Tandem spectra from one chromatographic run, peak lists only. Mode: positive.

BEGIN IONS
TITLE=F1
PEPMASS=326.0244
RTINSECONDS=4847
266.988 999
266.005 398
265.004 23
248.972 17
224.978 426
223.977 83
222.993 48
END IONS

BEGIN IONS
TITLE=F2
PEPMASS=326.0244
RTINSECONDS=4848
309.303 90
308.290 343
307.278 247
291.268 57
290.295 46
289.318 44
284.167 80
268.083 36
267.020 292
266.005 999
265.126 88
251.139 63
193.108 39
181.147 40
END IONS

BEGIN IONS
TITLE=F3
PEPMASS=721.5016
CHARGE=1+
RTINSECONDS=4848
615.563 47
588.344 47
584.236 48
491.824 56
467.917 49
419.421 46
401.981 44
400.992 132
388.243 57
359.807 44
316.903 73
185.076 84
184.072 999
96.017 44
END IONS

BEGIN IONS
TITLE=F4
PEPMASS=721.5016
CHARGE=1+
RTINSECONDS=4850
704.777 373
703.728 999
703.085 459
685.572 188
679.763 182
677.367 242
663.355 442
662.418 293
661.530 908
639.344 192
637.169 321
636.315 291
597.489 238
184.056 375
END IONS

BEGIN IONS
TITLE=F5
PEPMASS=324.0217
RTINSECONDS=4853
306.165 11
264.986 999
264.002 409
238.999 35
222.976 271
179.026 16
164.006 13
END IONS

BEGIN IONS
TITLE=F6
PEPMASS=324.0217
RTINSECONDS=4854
307.280 227
306.181 999
305.232 509
288.263 105
280.199 174
266.097 205
264.969 531
264.015 938
263.225 201
249.185 112
239.119 179
235.166 117
225.099 107
180.066 203
END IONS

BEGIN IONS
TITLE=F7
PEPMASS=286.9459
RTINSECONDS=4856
228.928 13
218.030 19
208.031 28
205.045 29
204.860 20
177.067 235
162.973 15
160.976 17
155.067 23
146.144 15
111.869 14
104.992 999
98.984 15
95.072 12
END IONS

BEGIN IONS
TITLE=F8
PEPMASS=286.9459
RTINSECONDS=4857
270.230 73
269.239 554
268.274 229
251.182 90
245.226 89
243.752 95
228.984 204
227.097 236
225.043 60
213.158 108
205.070 144
177.025 130
175.094 99
104.929 999
END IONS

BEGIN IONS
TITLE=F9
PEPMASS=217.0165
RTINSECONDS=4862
200.099 51
199.073 441
198.173 75
189.108 44
175.061 118
174.089 48
173.138 387
161.039 52
157.997 75
156.999 999
155.095 488
129.019 40
110.999 42
59.064 122
END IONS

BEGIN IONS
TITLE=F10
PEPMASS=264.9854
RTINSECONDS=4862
264.986 793
247.971 30
247.241 55
241.986 14
224.978 27
223.977 233
222.976 999
221.992 94
207.003 14
149.132 18
135.116 16
109.101 15
97.101 17
95.085 22
END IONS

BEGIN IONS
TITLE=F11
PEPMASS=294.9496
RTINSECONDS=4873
278.159 125
277.140 999
276.168 184
259.161 75
253.190 102
252.116 75
251.113 86
249.088 94
237.052 247
236.198 95
235.074 231
221.132 92
207.151 80
179.038 134
END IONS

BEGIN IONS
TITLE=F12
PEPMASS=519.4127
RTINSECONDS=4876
502.364 207
501.503 999
483.449 111
477.252 124
475.424 79
461.318 335
460.350 87
459.322 514
457.468 81
445.352 105
437.201 193
435.035 106
434.127 98
417.368 102
END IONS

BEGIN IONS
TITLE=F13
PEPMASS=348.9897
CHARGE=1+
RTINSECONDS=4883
332.188 148
331.257 999
313.296 139
308.136 105
307.286 134
303.343 77
291.156 268
290.340 89
289.131 274
266.944 177
247.135 79
203.066 90
195.212 114
187.020 110
END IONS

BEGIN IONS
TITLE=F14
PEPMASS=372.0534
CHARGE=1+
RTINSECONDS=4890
315.010 264
298.979 27
284.962 16
283.261 14
274.968 34
257.939 15
228.901 999
212.906 21
187.874 22
162.008 25
148.988 51
138.992 108
120.982 81
104.992 34
END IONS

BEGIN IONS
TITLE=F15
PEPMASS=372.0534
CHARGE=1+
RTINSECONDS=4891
363.896 15
355.193 78
354.214 80
353.417 39
330.030 14
315.062 109
313.957 999
313.311 53
312.311 34
290.930 40
289.998 39
289.017 15
287.026 78
283.182 22
END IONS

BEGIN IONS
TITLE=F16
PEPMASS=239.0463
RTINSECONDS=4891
222.184 29
221.201 28
197.040 501
196.168 38
196.039 999
195.035 443
182.153 90
180.994 225
179.026 554
162.000 185
138.000 339
134.978 37
117.971 184
116.967 439
END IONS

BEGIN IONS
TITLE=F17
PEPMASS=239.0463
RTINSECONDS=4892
222.173 99
221.138 476
220.140 37
203.128 41
196.992 502
196.000 634
195.013 228
193.140 41
182.134 92
181.018 84
178.953 999
178.053 58
133.023 64
124.089 46
END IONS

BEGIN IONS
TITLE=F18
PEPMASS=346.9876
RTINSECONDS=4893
286.980 198
220.208 148
167.993 180
123.081 232
114.894 166
104.992 999
END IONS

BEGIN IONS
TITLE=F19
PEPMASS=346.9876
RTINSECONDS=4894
330.324 121
329.265 999
328.232 71
304.187 129
303.138 120
301.112 74
289.160 265
287.144 315
265.031 140
262.081 97
259.310 87
203.064 150
187.017 160
135.143 75
END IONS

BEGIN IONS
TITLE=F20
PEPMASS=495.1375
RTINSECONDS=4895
439.202 397
435.227 11
413.337 11
383.139 142
259.064 999
217.016 11
END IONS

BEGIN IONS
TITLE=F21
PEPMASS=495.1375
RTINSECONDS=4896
478.342 28
477.454 211
476.463 80
459.453 26
451.211 32
439.221 918
437.299 61
436.356 25
435.256 107
413.273 58
412.429 22
407.125 27
383.240 54
258.986 999
END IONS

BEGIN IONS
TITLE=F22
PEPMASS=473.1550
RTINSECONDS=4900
433.406 42
417.217 999
399.202 54
363.810 46
361.155 345
296.940 104
237.082 521
195.035 988
178.150 44
176.913 46
122.135 42
116.967 83
104.992 69
103.075 122
END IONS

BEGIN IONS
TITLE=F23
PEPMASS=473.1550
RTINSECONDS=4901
456.323 107
455.377 238
454.388 67
429.440 36
417.259 649
415.245 145
413.326 140
391.218 54
388.998 40
388.278 55
385.376 58
343.317 34
237.076 999
195.009 118
END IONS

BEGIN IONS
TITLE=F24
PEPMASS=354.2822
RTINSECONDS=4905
337.197 343
336.153 284
319.244 30
318.207 40
297.090 17
296.114 46
295.180 28
294.198 51
280.066 20
268.976 62
182.037 18
181.057 19
174.991 543
102.972 999
END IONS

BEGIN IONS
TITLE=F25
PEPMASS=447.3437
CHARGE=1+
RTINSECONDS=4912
431.237 25
430.254 25
429.419 68
389.242 16
387.240 39
307.208 351
289.134 999
287.869 16
287.078 23
167.006 21
148.970 86
141.057 845
99.069 237
85.071 279
END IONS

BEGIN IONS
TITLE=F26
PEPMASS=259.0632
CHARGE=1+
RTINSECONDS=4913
242.219 237
241.211 498
240.198 185
216.959 999
216.140 88
215.023 61
203.102 98
199.202 106
198.247 64
177.064 188
163.103 73
156.968 359
135.036 67
116.993 50
END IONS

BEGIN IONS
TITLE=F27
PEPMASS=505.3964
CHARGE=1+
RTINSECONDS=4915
497.039 306
496.145 62
488.332 364
487.400 999
469.474 67
448.242 66
447.225 135
446.140 62
445.362 330
423.158 154
420.997 83
420.110 62
417.274 109
335.204 74
END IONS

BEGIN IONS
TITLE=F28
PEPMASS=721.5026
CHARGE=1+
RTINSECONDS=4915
676.586 55
659.583 68
483.405 62
476.855 55
475.721 52
400.997 117
366.781 53
340.892 54
326.100 65
274.242 50
267.327 52
185.897 50
185.077 96
184.073 999
END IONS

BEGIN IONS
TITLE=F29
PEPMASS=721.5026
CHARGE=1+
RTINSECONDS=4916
704.593 294
703.633 999
702.750 193
685.752 275
663.597 204
662.877 284
661.554 799
640.393 150
639.266 339
637.087 225
636.112 301
633.554 154
616.177 150
184.017 188
END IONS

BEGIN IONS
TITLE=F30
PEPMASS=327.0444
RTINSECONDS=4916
267.992 72
267.010 182
266.986 999
266.004 110
251.046 22
249.973 144
233.035 64
229.099 24
224.978 623
223.994 356
215.025 19
163.033 25
153.069 45
98.984 134
END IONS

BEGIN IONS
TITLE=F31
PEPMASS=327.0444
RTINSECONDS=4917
310.298 46
309.227 331
285.211 74
269.179 87
267.025 999
253.149 103
250.978 343
245.103 82
239.183 50
197.045 135
177.114 44
175.028 49
137.015 80
123.055 44
END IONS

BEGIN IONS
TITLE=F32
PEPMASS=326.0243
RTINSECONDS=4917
266.988 999
266.005 453
265.004 23
248.972 15
224.978 188
223.977 42
222.993 25
END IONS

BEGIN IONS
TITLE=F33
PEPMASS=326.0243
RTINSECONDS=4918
309.226 110
308.268 250
307.235 258
290.196 52
284.279 34
280.343 38
268.017 79
267.088 274
265.989 999
265.221 81
251.186 29
241.049 31
237.203 37
193.126 36
END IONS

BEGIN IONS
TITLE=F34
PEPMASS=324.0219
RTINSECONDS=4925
307.258 370
306.247 999
305.295 501
282.185 102
279.329 92
267.138 107
266.079 226
264.977 529
264.042 752
263.108 175
239.036 135
235.215 97
180.001 154
179.045 108
END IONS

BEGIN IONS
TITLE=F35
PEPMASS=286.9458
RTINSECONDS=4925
242.929 13
240.771 13
227.040 18
224.967 24
205.044 26
204.860 22
177.067 213
160.975 18
155.067 16
125.095 17
107.925 15
104.992 999
97.004 14
END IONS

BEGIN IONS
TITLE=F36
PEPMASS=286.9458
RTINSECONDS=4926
270.194 138
269.191 438
268.258 123
259.021 74
251.040 107
245.145 99
244.115 78
228.965 192
227.109 230
213.121 69
204.954 217
177.133 67
138.095 65
104.883 999
END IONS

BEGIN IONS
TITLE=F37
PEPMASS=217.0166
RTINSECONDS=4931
200.050 65
199.155 456
189.073 114
176.063 60
175.100 79
173.943 37
173.071 419
159.043 31
157.978 68
157.020 999
155.064 416
128.900 45
115.048 36
111.015 51
END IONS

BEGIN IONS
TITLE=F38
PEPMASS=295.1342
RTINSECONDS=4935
277.211 448
277.137 397
237.108 239
237.055 220
235.128 233
207.098 364
180.916 218
179.026 999
178.973 193
161.999 299
138.000 393
123.080 231
123.041 176
116.968 188
END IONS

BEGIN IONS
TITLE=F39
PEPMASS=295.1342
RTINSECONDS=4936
278.195 222
277.238 999
267.239 86
259.243 207
253.250 102
249.221 174
237.148 399
236.285 67
235.110 410
195.156 75
181.184 67
179.123 114
137.060 71
123.120 64
END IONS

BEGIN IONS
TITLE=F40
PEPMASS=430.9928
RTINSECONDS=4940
404.305 33
343.012 72
320.917 67
316.928 42
312.295 75
311.293 446
266.746 35
215.125 33
210.949 190
208.952 442
186.996 38
125.101 35
104.992 567
98.984 999
END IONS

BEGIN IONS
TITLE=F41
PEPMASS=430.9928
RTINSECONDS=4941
414.329 123
413.354 788
412.332 288
373.154 315
371.243 351
370.367 157
349.078 507
346.099 158
343.198 228
320.911 999
318.949 426
312.307 167
237.039 362
104.953 169
END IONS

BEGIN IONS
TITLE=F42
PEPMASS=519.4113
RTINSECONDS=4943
502.408 277
501.466 999
483.464 121
473.327 88
461.238 343
460.356 129
459.341 431
457.421 93
445.316 77
437.216 155
435.115 151
389.374 90
387.298 84
255.158 105
END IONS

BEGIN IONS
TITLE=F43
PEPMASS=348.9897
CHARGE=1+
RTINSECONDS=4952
332.390 78
331.226 999
313.287 56
307.152 96
306.281 63
305.118 77
291.057 123
290.103 63
289.153 133
266.923 209
261.169 89
233.032 90
186.941 101
123.072 57
END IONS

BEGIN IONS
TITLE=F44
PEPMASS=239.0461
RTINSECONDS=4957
222.185 35
221.200 20
197.040 454
196.169 19
196.039 999
195.035 433
182.153 85
180.994 226
179.026 481
162.000 155
138.000 284
134.978 36
117.971 176
116.967 410
END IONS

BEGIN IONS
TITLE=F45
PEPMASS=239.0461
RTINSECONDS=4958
222.159 111
221.256 487
220.192 39
203.119 44
197.043 478
196.084 806
195.001 352
193.176 55
182.167 108
181.065 55
179.020 999
178.155 73
133.098 71
124.124 50
END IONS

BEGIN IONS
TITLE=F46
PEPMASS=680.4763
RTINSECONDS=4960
663.605 506
662.603 999
661.821 96
624.439 249
623.234 190
622.414 260
621.324 259
620.483 355
606.049 108
599.283 98
598.432 94
596.151 177
595.166 329
509.585 105
END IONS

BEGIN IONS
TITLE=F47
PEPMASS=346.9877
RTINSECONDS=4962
329.245 273
286.979 406
220.826 195
201.222 212
180.118 211
161.018 214
123.079 345
123.005 253
104.992 999
95.084 249
END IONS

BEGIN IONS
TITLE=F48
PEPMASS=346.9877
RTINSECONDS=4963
330.313 470
329.299 999
328.342 270
311.187 178
305.086 222
303.180 151
289.141 287
287.218 230
264.974 235
259.124 261
223.166 170
186.985 517
161.164 137
123.092 150
END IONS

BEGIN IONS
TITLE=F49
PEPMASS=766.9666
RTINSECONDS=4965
750.592 109
749.665 396
748.785 141
724.666 77
723.582 102
709.667 99
708.885 999
707.622 510
706.791 131
685.474 274
626.677 70
625.647 227
521.375 57
495.470 75
END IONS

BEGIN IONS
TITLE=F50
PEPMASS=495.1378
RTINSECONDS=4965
439.202 359
383.139 98
259.064 999
217.018 12
END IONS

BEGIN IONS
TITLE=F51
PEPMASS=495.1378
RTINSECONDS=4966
486.685 18
478.374 28
477.394 183
476.415 95
459.290 38
439.186 842
437.101 54
436.174 24
435.249 141
434.384 26
413.232 63
410.020 33
383.165 83
258.989 999
END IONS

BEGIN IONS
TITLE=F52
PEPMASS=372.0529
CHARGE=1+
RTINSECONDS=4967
355.283 52
354.291 67
353.324 50
337.268 14
330.186 11
315.041 145
314.002 999
312.198 46
310.331 15
291.046 38
289.980 65
288.962 11
287.128 65
283.316 25
END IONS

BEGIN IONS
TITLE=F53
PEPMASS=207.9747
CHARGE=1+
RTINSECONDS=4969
191.097 999
190.146 721
189.239 116
180.200 553
179.144 221
166.970 346
166.070 775
165.190 309
151.041 222
148.108 342
126.128 103
125.048 302
124.139 99
109.110 129
END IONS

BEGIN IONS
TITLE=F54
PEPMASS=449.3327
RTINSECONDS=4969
431.392 452
425.152 434
389.230 452
365.303 401
353.685 364
295.966 354
266.986 549
179.026 999
138.986 380
133.095 345
109.101 461
95.085 421
END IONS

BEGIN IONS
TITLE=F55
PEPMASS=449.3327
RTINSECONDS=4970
432.279 279
431.368 999
413.449 85
391.202 236
389.406 359
367.155 137
365.158 98
361.441 146
309.315 124
291.166 218
290.196 186
289.114 109
141.104 269
99.003 81
END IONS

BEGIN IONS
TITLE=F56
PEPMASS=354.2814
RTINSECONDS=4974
337.253 224
336.256 220
319.366 23
318.380 26
296.181 29
295.008 24
294.300 66
280.352 26
273.087 27
267.006 24
266.079 27
222.160 23
174.997 491
102.988 999
END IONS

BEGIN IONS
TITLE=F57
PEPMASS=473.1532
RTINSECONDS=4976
417.217 796
386.851 50
361.155 631
320.968 65
305.093 115
296.940 89
237.082 268
227.040 50
195.035 999
181.083 52
116.967 207
104.991 85
103.075 109
95.965 47
END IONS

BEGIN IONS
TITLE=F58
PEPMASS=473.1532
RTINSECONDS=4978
456.334 92
455.347 318
429.492 49
427.521 43
417.301 832
415.269 150
413.328 170
412.222 52
399.208 53
391.241 65
388.241 74
385.370 82
237.043 999
195.027 85
END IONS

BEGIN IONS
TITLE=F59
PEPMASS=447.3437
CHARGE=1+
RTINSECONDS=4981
431.148 32
430.273 16
429.431 70
388.857 19
387.243 31
307.180 386
289.089 999
287.766 16
167.044 18
148.947 90
141.064 834
99.045 235
85.051 247
83.065 19
END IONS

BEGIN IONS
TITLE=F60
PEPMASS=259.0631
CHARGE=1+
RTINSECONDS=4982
242.124 212
241.081 742
240.137 156
231.135 152
223.037 182
216.991 999
214.158 97
213.209 114
201.118 121
199.059 296
198.111 238
177.154 240
171.201 100
156.966 387
END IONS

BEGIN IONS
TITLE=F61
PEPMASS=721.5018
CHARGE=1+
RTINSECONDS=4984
711.063 67
646.464 57
563.228 56
554.540 60
464.979 79
400.999 150
337.149 59
336.342 55
185.077 129
184.073 999
165.975 61
91.987 52
END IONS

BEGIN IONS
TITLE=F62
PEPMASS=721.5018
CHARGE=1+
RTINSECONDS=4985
704.673 310
703.635 999
702.822 265
679.020 177
663.587 311
662.443 152
661.501 825
647.649 154
639.351 257
637.022 161
636.295 213
537.557 144
493.315 147
184.009 232
END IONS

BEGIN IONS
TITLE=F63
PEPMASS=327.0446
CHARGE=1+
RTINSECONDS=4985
267.991 71
267.011 127
266.986 944
266.004 105
251.045 60
249.973 157
233.035 144
229.101 36
224.978 999
223.994 438
215.025 38
171.080 26
153.069 76
98.984 145
END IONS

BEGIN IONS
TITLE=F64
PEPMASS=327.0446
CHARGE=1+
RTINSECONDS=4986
310.268 60
309.234 217
308.270 90
285.284 42
283.004 42
269.067 63
267.895 61
266.952 999
253.193 60
250.994 246
245.119 82
239.205 48
197.140 83
137.030 65
END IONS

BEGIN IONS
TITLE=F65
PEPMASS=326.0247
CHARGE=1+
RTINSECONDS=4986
266.988 999
266.005 427
265.003 19
248.973 17
224.978 330
223.977 78
222.993 41
END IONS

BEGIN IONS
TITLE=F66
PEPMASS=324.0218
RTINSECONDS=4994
307.313 328
306.253 999
305.274 632
288.303 103
282.197 144
280.221 136
267.310 106
266.097 237
265.042 548
264.077 734
263.253 162
239.071 205
180.092 135
179.059 146
END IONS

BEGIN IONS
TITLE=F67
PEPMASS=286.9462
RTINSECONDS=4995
230.109 17
209.217 22
208.033 37
205.045 27
204.862 28
177.067 353
164.024 19
137.842 17
135.021 21
120.109 17
119.863 15
104.992 999
98.984 41
END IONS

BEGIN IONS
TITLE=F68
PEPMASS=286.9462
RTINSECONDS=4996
271.064 60
270.217 61
269.247 330
268.255 261
251.297 61
245.077 55
244.077 131
229.003 166
227.172 172
226.204 64
213.240 83
205.047 186
155.118 56
104.940 999
END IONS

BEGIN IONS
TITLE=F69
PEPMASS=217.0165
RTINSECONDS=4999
200.149 45
199.155 413
180.909 37
175.966 70
175.075 151
174.075 46
173.066 321
161.117 45
158.014 83
157.092 999
155.081 238
128.835 44
114.973 107
95.098 53
END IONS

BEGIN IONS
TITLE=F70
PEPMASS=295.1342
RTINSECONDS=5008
278.168 184
277.143 999
276.196 59
267.225 83
259.211 124
253.184 76
252.046 58
249.214 95
237.070 337
235.067 269
221.103 85
207.119 71
178.981 140
123.065 75
END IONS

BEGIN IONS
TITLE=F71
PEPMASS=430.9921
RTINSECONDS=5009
383.926 30
364.872 36
361.025 53
343.016 104
332.701 34
320.921 72
312.296 90
311.293 549
210.949 220
208.953 446
184.986 33
171.812 33
104.992 681
98.984 999
END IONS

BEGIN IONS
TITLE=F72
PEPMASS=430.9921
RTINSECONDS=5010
414.368 164
413.379 781
412.362 236
387.281 172
373.140 380
371.208 558
348.971 570
343.180 203
320.932 999
318.940 472
312.388 251
311.315 964
237.078 262
104.973 178
END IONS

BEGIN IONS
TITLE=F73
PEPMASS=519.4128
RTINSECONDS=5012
503.397 67
502.426 193
501.425 999
476.350 63
475.302 64
461.286 248
460.174 98
459.250 386
457.422 76
447.292 71
445.315 99
437.186 129
435.171 85
431.341 61
END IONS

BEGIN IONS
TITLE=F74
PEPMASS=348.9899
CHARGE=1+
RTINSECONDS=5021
332.347 113
331.243 999
330.355 154
317.278 53
313.200 76
307.222 98
305.291 192
303.206 87
291.130 132
289.081 234
266.986 141
261.161 72
179.123 49
124.974 50
END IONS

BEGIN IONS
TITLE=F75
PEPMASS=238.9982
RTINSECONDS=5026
238.999 194
197.040 196
196.169 22
196.039 999
195.035 473
182.153 43
180.994 108
179.026 193
162.000 69
138.000 138
135.981 22
134.978 28
117.971 214
116.967 446
END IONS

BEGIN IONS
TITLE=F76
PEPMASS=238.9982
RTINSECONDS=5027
222.171 60
221.083 295
220.129 26
203.226 32
196.937 280
195.981 999
194.959 419
193.077 39
182.127 75
181.050 27
178.950 519
178.102 32
133.066 24
124.073 22
END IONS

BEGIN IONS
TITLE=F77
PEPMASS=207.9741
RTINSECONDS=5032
193.070 214
191.164 999
190.149 661
189.150 376
167.074 173
166.048 731
163.101 198
151.111 503
150.184 257
148.120 295
147.075 132
138.138 185
125.101 242
108.138 102
END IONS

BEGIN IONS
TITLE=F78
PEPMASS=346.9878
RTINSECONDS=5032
329.165 239
319.300 212
287.193 199
286.979 630
246.051 221
187.115 196
150.184 172
132.878 213
127.864 169
124.876 186
104.992 999
END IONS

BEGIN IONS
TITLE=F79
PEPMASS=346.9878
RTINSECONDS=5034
330.271 140
329.248 999
319.372 155
305.199 224
289.034 226
288.283 121
287.095 362
286.184 92
277.265 104
264.882 271
262.051 100
186.996 288
165.141 171
121.087 96
END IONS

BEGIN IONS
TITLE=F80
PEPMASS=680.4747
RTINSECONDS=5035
663.575 625
662.655 999
645.486 177
637.594 182
636.466 156
624.474 545
623.339 346
622.325 570
621.307 292
620.528 305
619.827 164
599.247 242
596.386 177
595.279 406
END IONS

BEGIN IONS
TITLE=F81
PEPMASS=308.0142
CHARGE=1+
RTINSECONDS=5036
291.182 551
290.210 999
289.283 336
280.288 89
267.048 651
266.007 96
265.217 163
263.247 121
251.113 138
250.168 190
249.250 184
247.986 634
178.082 192
149.092 94
END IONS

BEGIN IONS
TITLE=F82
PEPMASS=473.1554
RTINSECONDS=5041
458.755 44
417.218 999
361.155 381
237.082 462
233.217 35
224.802 37
195.035 787
184.110 40
181.087 45
148.044 53
116.968 76
109.101 45
104.992 75
103.075 96
END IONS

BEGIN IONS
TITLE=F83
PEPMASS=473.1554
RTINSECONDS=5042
456.191 96
455.262 235
454.363 112
417.241 743
416.503 65
415.078 157
413.126 150
399.249 54
391.213 85
388.241 58
385.151 44
253.177 44
236.995 999
195.032 93
END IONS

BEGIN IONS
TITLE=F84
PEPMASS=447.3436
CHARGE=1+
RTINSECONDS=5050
431.223 29
430.278 13
429.380 65
411.398 14
389.152 19
387.131 35
307.159 399
289.078 999
167.029 22
148.907 107
141.032 874
99.020 201
85.077 241
83.051 26
END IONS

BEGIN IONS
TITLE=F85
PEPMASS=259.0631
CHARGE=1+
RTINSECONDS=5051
242.084 205
241.227 360
240.212 107
231.197 47
223.189 52
216.886 999
215.078 58
201.057 122
199.945 67
198.992 311
177.034 86
175.124 52
156.892 261
135.069 59
END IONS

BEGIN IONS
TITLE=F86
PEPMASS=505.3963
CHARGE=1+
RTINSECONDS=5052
497.532 80
496.926 210
488.432 252
487.370 999
463.375 74
459.275 83
448.296 92
447.268 208
446.273 116
445.278 257
423.010 282
420.957 87
419.981 127
405.305 70
END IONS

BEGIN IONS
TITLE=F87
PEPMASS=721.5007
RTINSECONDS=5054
704.506 236
703.651 999
702.608 330
691.409 143
685.656 217
679.609 129
677.323 143
663.436 280
662.210 193
661.306 671
639.076 345
637.270 276
636.222 235
184.013 312
END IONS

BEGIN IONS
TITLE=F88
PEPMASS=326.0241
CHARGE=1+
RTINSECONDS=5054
267.992 42
267.011 97
266.986 701
266.004 75
251.046 68
249.973 123
233.035 165
229.100 37
228.093 25
224.978 999
223.994 430
215.025 58
153.069 108
98.984 133
END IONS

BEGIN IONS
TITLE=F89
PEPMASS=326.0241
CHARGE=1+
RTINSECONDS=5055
310.357 52
309.333 260
308.159 90
285.227 44
269.240 46
268.136 54
266.981 999
253.180 46
250.984 286
245.144 117
197.038 118
183.096 55
137.036 42
133.087 79
END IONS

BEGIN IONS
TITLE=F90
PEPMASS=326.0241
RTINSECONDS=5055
266.988 999
266.005 442
265.004 20
248.972 18
224.978 181
223.977 40
222.993 24
END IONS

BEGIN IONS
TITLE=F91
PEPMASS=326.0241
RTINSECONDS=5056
309.266 93
308.266 393
307.211 275
290.210 51
289.315 31
284.216 63
268.158 81
267.051 274
265.951 999
265.045 55
263.164 39
251.221 49
238.186 31
233.176 36
END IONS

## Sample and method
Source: Homo sapiens
Instrument: LTQ Orbitrap Velos
Sample: treatment: icMERS-CoV infection; time: 3 hours; method: lipidomics, positive mode; material: Calu-3 2B4 cells
Dataset: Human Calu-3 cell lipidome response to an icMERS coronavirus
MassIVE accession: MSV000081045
